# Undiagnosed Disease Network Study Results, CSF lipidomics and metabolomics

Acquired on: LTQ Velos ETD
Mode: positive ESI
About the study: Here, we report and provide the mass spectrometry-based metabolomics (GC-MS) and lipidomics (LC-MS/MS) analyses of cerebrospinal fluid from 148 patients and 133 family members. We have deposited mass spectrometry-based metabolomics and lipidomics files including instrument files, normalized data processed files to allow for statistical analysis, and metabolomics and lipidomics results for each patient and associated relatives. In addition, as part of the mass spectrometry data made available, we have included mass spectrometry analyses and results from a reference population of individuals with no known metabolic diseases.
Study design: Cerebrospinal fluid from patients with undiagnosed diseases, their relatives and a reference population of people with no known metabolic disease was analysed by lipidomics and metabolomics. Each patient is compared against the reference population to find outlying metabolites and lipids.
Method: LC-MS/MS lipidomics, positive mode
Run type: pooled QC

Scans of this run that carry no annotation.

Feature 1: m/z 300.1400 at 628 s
283.1615;100,
282.1756;63,
240.0633;23,
258.0307;17,
154.9929;13,
281.0602;11,
123.1417;9,
222.8701;9,
242.0654;9,
206.1031;8,
189.1438;8,
243.2389;8,
264.9908;8,
254.2032;6,
171.1958;6,
207.1549;6,
169.1068;5,
139.0961;5,
94.9980;5,
184.0117;5,
147.1058;5,
202.8294;5,
202.1036;5,
227.2494;5,
212.1947;4,
170.0838;4,
167.9640;4,
211.1604;4,
241.1171;4,
253.1567;3,
269.2463;3,
161.2113;3,
137.0120;3,
210.2628;3,
123.8623;3,
236.0067;3

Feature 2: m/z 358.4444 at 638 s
358.4449;100,
357.4392;24,
358.1493;1,
358.3531;1,
358.3120;1,
358.3737;1,
358.1870;1,
358.3337;1

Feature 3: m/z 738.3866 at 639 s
548.1801;100,
738.3920;80,
520.2528;21,
720.5490;19,
721.4019;14,
680.4782;7,
678.5406;6,
302.0071;6,
418.4844;4,
608.5133;4,
227.0944;4,
730.2516;3,
590.6031;3,
549.5115;3,
184.1440;3,
706.5037;3,
321.2562;3,
682.3790;3,
423.2019;2,
704.8423;2,
662.3129;2,
578.3078;2,
620.3862;2,
666.3393;2,
728.3157;2,
419.2275;2,
695.2831;2,
366.1110;2,
670.0441;2,
714.7964;2,
630.2523;2,
476.0421;2,
437.6892;2,
701.7262;2,
417.3799;2,
563.5061;2

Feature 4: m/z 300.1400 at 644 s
283.1983;100,
282.1204;35,
240.1242;15,
227.0909;8,
121.0377;8,
268.2057;8,
168.0583;7,
241.0877;7,
225.9610;7,
244.1696;6,
254.0353;6,
153.0903;5,
258.0080;5,
142.1709;5,
137.0210;4,
237.1000;4,
259.1916;4,
199.1658;4,
264.2925;4,
200.0873;4,
138.0875;3,
188.0093;3,
191.0862;3,
187.0205;3,
204.8377;3,
265.1849;2,
104.9969;2,
106.9874;2,
95.0385;2,
298.1682;1,
111.1401;1,
100.1209;1,
150.1562;1,
114.0646;1,
243.1559;1

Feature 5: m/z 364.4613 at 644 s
347.2901;100,
305.0540;53,
323.2782;37,
277.3477;36,
272.3283;33,
290.3290;29,
291.1932;27,
308.2161;20,
276.1391;17,
307.2170;16,
251.2098;14,
320.3201;13,
348.2178;13,
265.3044;13,
319.3742;12,
284.9833;12,
248.3015;12,
318.2071;11,
123.0006;10,
301.2678;9,
237.1266;9,
109.0271;9,
247.1979;9,
137.1177;9,
221.1321;8,
252.2577;8,
289.2192;7,
262.3165;7,
321.3025;7,
337.0867;6,
121.1093;6,
258.2757;6,
309.2756;6,
275.2045;6,
126.0835;6,
266.9072;5

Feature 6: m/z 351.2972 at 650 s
276.2623;100,
333.2342;8,
219.1953;6,
172.0630;6,
171.0857;6,
218.1620;5,
276.9375;2,
290.9884;1,
334.3087;1

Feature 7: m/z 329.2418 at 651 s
311.2088;100,
268.2069;71,
312.3013;57,
255.0916;36,
310.3761;15,
197.0590;12,
253.0836;11,
137.0203;10,
251.1075;9,
283.2098;9,
269.1452;7,
181.1420;6,
185.9995;6,
254.1469;6,
204.8947;5,
237.0972;5,
183.0359;4,
273.1258;4,
187.1563;4,
293.2029;4,
122.9846;4,
213.1205;4,
287.2009;3,
189.0516;3,
265.1620;3,
241.0980;3,
231.2257;3,
233.1729;3,
227.2522;3,
297.0322;3,
195.1204;2,
259.2681;2,
239.1216;2,
125.1051;2,
258.1214;2,
270.1079;2

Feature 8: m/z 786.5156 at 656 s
769.1142;100,
705.5756;59,
701.1394;54,
729.2279;34,
728.4781;34,
727.6529;27,
730.3513;25,
768.0817;25,
704.7191;24,
630.4697;20,
533.1100;20,
726.5695;18,
750.5939;17,
749.7919;17,
694.8525;15,
665.1238;15,
710.6960;15,
751.8148;14,
502.1036;14,
311.2143;13,
687.9540;13,
570.5989;13,
633.1039;12,
642.4122;12,
629.4243;11,
718.2795;11,
753.4059;11,
601.3555;11,
221.0990;11,
187.0243;10,
526.2562;10,
697.7378;10,
511.2646;10,
163.9610;10,
670.4619;10,
509.5654;9

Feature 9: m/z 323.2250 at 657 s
305.0839;100,
263.1082;27,
262.3061;21,
208.9718;19,
277.1916;17,
235.0129;16,
306.0505;16,
265.1560;14,
223.0687;14,
287.1370;12,
291.2505;10,
210.9179;9,
195.1652;8,
279.1872;8,
261.1342;8,
178.9128;7,
249.1291;7,
217.0423;6,
289.2589;6,
231.9886;6,
192.9976;6,
239.0373;6,
247.2567;5,
241.0950;5,
125.1374;5,
137.0080;5,
175.1241;5,
231.1382;5,
135.0549;4,
219.1245;4,
221.2448;4,
281.2112;4,
163.1325;4,
123.0901;4,
207.1282;4,
181.0523;4

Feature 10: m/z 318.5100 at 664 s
95.0594;100,
127.0621;55,
175.1892;34,
159.1305;30,
143.1200;21,
110.1402;18,
316.8071;17,
122.1329;15,
206.2241;15,
79.1065;12,
108.1207;9,
93.0545;9,
189.2431;8,
172.2210;8,
102.0642;8,
203.0508;8,
171.2123;7,
301.2416;7,
238.2458;7,
273.9506;6,
257.1480;6,
151.1987;6,
178.0229;6,
137.1376;6,
169.1380;6,
134.0951;6,
138.1062;6,
290.1208;5,
112.0877;5,
182.0570;5,
144.0571;4

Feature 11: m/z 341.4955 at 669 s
323.1708;100,
285.2327;72,
324.0787;55,
281.1006;52,
209.1307;47,
267.2592;45,
253.0811;43,
284.1544;40,
256.9167;37,
193.1061;36,
123.0967;34,
181.0798;33,
97.1000;33,
299.1210;29,
255.1007;26,
325.9225;24,
313.3024;22,
305.1726;21,
309.0219;20,
206.0272;19,
199.1588;18,
283.0943;18,
211.0374;18,
265.1494;18,
263.0438;17,
109.0735;17,
325.0963;17,
226.0033;15,
74.0785;15,
137.1320;15,
125.0380;14,
286.2231;14,
95.1122;14,
167.1299;14,
183.0694;13,
314.0978;12

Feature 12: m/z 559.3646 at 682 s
541.4160;100,
550.2830;40,
474.2813;32,
503.3169;27,
542.3597;26,
501.2481;21,
523.3273;18,
499.2926;18,
429.2669;17,
540.6063;15,
527.4568;14,
414.3896;13,
471.4888;12,
332.9817;11,
417.4576;9,
468.5571;9,
403.4770;9,
387.1244;9,
498.3256;8,
411.2587;7,
380.2194;7,
137.0208;6,
447.1016;6,
516.3431;6,
462.4153;6,
269.3051;6,
405.4478;5,
485.2508;5,
461.3735;5,
397.2784;5,
395.4063;5,
550.9570;5,
367.3299;5,
517.4351;5,
439.7102;5,
293.1949;5

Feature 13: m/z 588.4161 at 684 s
501.2714;100,
570.4775;60,
430.2121;21,
528.0409;20,
571.3499;19,
477.7805;18,
569.5182;17,
525.0404;17,
500.3869;15,
490.3416;12,
485.9179;12,
503.9138;12,
503.1412;11,
193.1841;8,
269.0339;7,
506.5833;7,
354.3802;7,
572.4139;7,
452.9998;7,
458.1949;7,
530.2625;7,
417.4206;7,
209.1845;7,
383.0244;7,
445.2866;7,
306.2409;7,
366.1852;6,
519.1644;6,
401.3987;6,
287.1443;6,
283.2455;6,
441.1744;6,
551.7789;6,
398.2386;6,
324.2756;6,
533.2029;6

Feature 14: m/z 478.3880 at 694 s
460.1468;100,
391.2293;93,
461.1781;87,
419.0839;21,
418.3166;20,
420.1642;20,
356.7650;20,
343.1740;19,
442.3073;18,
421.0656;18,
392.9617;15,
434.3290;15,
443.2865;14,
469.0185;13,
469.8929;13,
389.9170;13,
416.1955;12,
433.1099;10,
213.0789;10,
349.1440;10,
417.6697;9,
393.9431;9,
436.3343;8,
437.1805;8,
405.0644;8,
432.3643;8,
279.1184;8,
351.1900;7,
309.1820;7,
208.0609;7,
440.0615;6,
323.2794;6,
357.8106;6,
435.1141;6,
403.2289;6,
462.1390;5

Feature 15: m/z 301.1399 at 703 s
240.1788;100,
170.9084;11,
245.2314;9,
284.2325;8,
259.1935;6,
189.0090;6,
227.1951;5,
240.9911;5,
99.0181;5,
195.0535;3,
221.0142;3,
205.1303;3,
199.1839;2,
165.0797;2,
242.1276;2,
219.2487;2,
228.2487;2,
167.8369;1,
255.1292;1,
199.9734;1,
282.3453;1,
244.2337;1,
143.0769;1,
210.1695;1

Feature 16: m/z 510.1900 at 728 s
461.1137;100,
239.1692;16,
237.0856;16,
238.1263;8,
460.3657;6,
313.1809;2,
493.5071;1,
311.1536;1,
459.1909;1

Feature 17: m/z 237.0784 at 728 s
219.1917;100,
104.0948;44,
201.1451;19,
195.0462;16,
177.0600;13,
191.0714;10,
171.1177;9,
179.1072;8,
209.0265;6,
121.1186;6,
123.0568;6,
127.0242;6,
105.0198;5,
162.1629;4,
179.8791;4,
141.1788;4,
135.0815;3,
172.0670;3,
137.0587;2,
195.8743;2,
159.1517;2,
111.0652;2,
125.1385;2,
86.9776;2,
165.0125;2,
97.0841;1,
117.1086;1,
86.0975;1,
151.0990;1

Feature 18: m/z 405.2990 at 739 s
246.9997;100,
141.0083;83,
99.0245;80,
289.0995;44,
148.9175;37,
265.0205;35,
307.1726;35,
275.0835;30,
387.2449;24,
261.0855;24,
113.0268;22,
127.0668;22,
293.1224;9,
279.1992;7,
347.3016;5,
345.1924;5,
388.1568;4,
369.1660;3,
349.1360;3,
167.0565;3,
317.3597;2,
359.2384;2,
195.0229;2,
319.9832;2,
287.0722;2,
245.0932;2,
109.0881;2,
361.1797;2,
263.1192;2,
320.9933;1,
329.2159;1,
375.2659;1,
249.0681;1,
123.0308;1,
348.4060;1,
343.0910;1

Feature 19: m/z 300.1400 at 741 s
244.1512;100,
283.0114;52,
218.1521;36,
282.1829;24,
165.0062;16,
239.1888;7,
258.9631;7,
258.3070;5,
239.9623;5,
219.0144;5,
234.2761;4,
121.9985;4,
182.1549;4,
204.0900;4,
128.0663;3,
168.0942;3,
227.0824;3,
245.0797;3,
203.0857;3,
255.1508;3,
200.1961;2,
210.9439;2,
204.8738;2,
167.0463;2,
136.9615;1,
256.0979;1,
225.1587;1,
156.0311;1,
236.1479;1,
254.2656;1,
144.1518;1,
93.1173;1

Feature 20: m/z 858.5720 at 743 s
772.9098;100,
840.4762;86,
773.9850;74,
841.4926;67,
798.2868;63,
505.2366;43,
722.4964;36,
822.5171;32,
594.3702;26,
428.0289;26,
790.7198;25,
714.2585;25,
771.4424;25,
808.8704;23,
744.2473;22,
480.3165;21,
814.1642;20,
823.4687;20,
651.8744;20,
443.1501;19,
738.3741;19,
721.8664;19,
672.4312;19,
640.1536;18,
688.5771;18,
735.7227;18,
815.9965;17,
780.9039;17,
549.4321;16,
715.1967;16,
720.6879;16,
827.9705;15,
458.1691;15,
767.5566;15,
572.4543;14,
743.6321;14

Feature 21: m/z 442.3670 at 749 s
357.1715;100,
358.0635;23,
424.2259;19,
369.1419;18,
425.2896;17,
382.2249;13,
313.1960;12,
399.3381;11,
384.3711;8,
385.2337;7,
383.2016;7,
387.1434;7,
330.2311;6,
406.2896;6,
367.8269;4,
305.9431;4,
312.2131;4,
379.1936;3,
360.0771;3,
295.0978;3,
219.1272;3,
407.2194;3,
329.1103;3,
174.2057;3,
255.1889;3,
361.1319;3,
123.0161;3,
253.0821;3,
211.9718;2,
236.1747;2,
283.2747;2,
301.2660;2,
221.2352;2,
261.2379;2,
243.1817;2,
153.1692;2

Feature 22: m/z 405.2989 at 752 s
246.9928;100,
289.0228;74,
99.0114;64,
141.0028;61,
148.9087;45,
85.0603;26,
261.1602;22,
275.1083;17,
387.3195;14,
307.0713;13,
127.0050;11,
265.0394;11,
113.0250;10,
71.0680;6,
388.1835;3,
347.2877;3,
345.1918;3,
369.1245;2,
274.2406;2,
349.2025;2,
293.1348;2,
279.0934;2,
166.9327;1,
162.9935;1,
244.9450;1,
109.1146;1,
151.0776;1,
195.0532;1,
322.9379;1,
304.9956;1

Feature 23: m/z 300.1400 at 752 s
283.1609;100,
282.1507;65,
240.9862;30,
239.9562;28,
264.2109;19,
236.1750;17,
254.1363;16,
244.2064;16,
124.9966;14,
258.9182;14,
159.0284;13,
112.0936;9,
245.0969;9,
113.1103;9,
214.2506;8,
175.1190;8,
226.2325;7,
253.1195;7,
200.1013;7,
181.0819;6,
168.0172;6,
100.0760;6,
267.0854;5,
265.2621;5,
84.1085;5,
138.1067;4,
199.0988;4,
197.7817;4,
242.1407;4,
247.1028;3,
152.0977;3,
212.1316;3,
283.9939;3,
140.1771;2,
181.9123;2,
150.9170;2

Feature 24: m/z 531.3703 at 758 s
531.3761;100,
513.3706;70,
488.5136;27,
371.1571;21,
345.1745;20,
471.1802;18,
473.4008;16,
514.3320;16,
495.3056;15,
445.9576;14,
472.1666;12,
499.3559;11,
496.3688;10,
443.3952;10,
273.1934;10,
195.2249;9,
401.2722;8,
447.2514;8,
265.1996;8,
327.3824;6,
469.1997;6,
255.2209;6,
400.2418;6,
475.1046;6,
399.2601;6,
485.3330;6,
211.1201;5,
426.2776;5,
512.4266;5,
441.1864;5,
163.1209;5,
489.3296;5,
339.3809;5,
417.2080;4,
287.3062;4,
321.3726;4

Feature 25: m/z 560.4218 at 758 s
171.9925;100,
371.3917;95,
544.4407;95,
369.3020;90,
341.2028;87,
358.9187;85

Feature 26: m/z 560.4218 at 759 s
542.4249;100,
543.4058;75,
501.1231;39,
474.9977;37,
525.2542;26,
541.5244;22,
500.1748;20,
502.0809;18,
503.2061;17,
424.0159;15,
524.0372;14,
519.1561;14,
473.3234;12,
463.1443;12,
476.1234;10,
528.2767;10,
441.1969;8,
333.2095;8,
516.8294;8,
195.0304;8,
425.0088;7,
485.9151;7,
443.2188;7,
458.4041;7,
472.5719;6,
255.0982;6,
470.5512;6,
514.4749;6,
442.1952;6,
445.2649;6,
487.1077;6,
402.1367;6,
479.1638;6,
405.3706;6,
301.0068;5,
432.2514;5

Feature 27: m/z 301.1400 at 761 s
301.1440;100,
240.1813;59,
283.0516;13,
240.9648;6,
269.2909;4,
245.1248;3,
259.2047;3,
173.0461;3,
144.9809;2,
116.9541;2,
266.3170;2,
273.2201;2,
213.0573;2,
227.2350;1,
280.2905;1,
153.0908;1,
203.1287;1,
244.1496;1,
109.1029;1,
271.1836;1,
170.9723;1,
121.0996;1,
226.1780;1,
164.8614;1

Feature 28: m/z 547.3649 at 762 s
529.4785;100,
530.4357;79,
487.2872;47,
528.7179;33,
210.1923;29,
489.3985;24,
462.0819;16,
411.1912;13,
471.2385;11,
433.1772;11,
386.2808;11,
459.4880;10,
538.4818;10,
510.3528;10,
449.0365;10,
473.5004;9,
525.0331;8,
462.8506;8,
461.2076;8,
284.9841;7,
417.4148;7,
534.9697;7,
503.3212;6,
204.8455;6,
389.3633;6,
488.2754;6,
137.0157;6,
361.1692;6,
357.0116;6,
491.3812;6,
239.1366;6,
441.2620;6,
304.2591;6,
483.8721;6,
504.4329;6,
415.1817;5

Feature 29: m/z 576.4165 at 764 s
558.3843;100,
557.4749;75,
559.4074;70,
489.3041;35,
490.8994;33,
517.3639;27,
516.2859;24,
488.5488;23,
539.5657;22,
513.1554;20,
548.5900;14,
462.3570;13,
541.4281;12,
530.2579;12,
514.3328;12,
487.4655;12,
540.4989;10,
518.2861;10,
463.0654;10,
379.3334;9,
464.1820;9,
445.2076;8,
279.2484;8,
470.1687;8,
383.1881;8,
440.4186;7,
237.2401;7,
563.6194;7,
432.2999;7,
536.3500;6,
357.2478;6,
431.3198;5,
519.3151;5,
455.2885;5,
515.4198;5,
483.2736;5

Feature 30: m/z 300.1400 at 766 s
283.1701;100,
282.3421;63,
114.1013;34,
239.9337;33,
258.1584;31,
226.2129;22,
179.0757;19,
279.8469;14,
249.0056;10,
245.0919;9,
270.0954;8,
223.2537;8,
145.1534;8,
163.1028;7,
168.1038;6,
277.0770;6,
259.0855;6,
241.0924;5,
198.9562;5,
121.9932;5,
101.1005;4,
265.3239;4,
222.0712;3,
212.1176;3,
190.0967;3,
103.8893;3,
164.9713;2
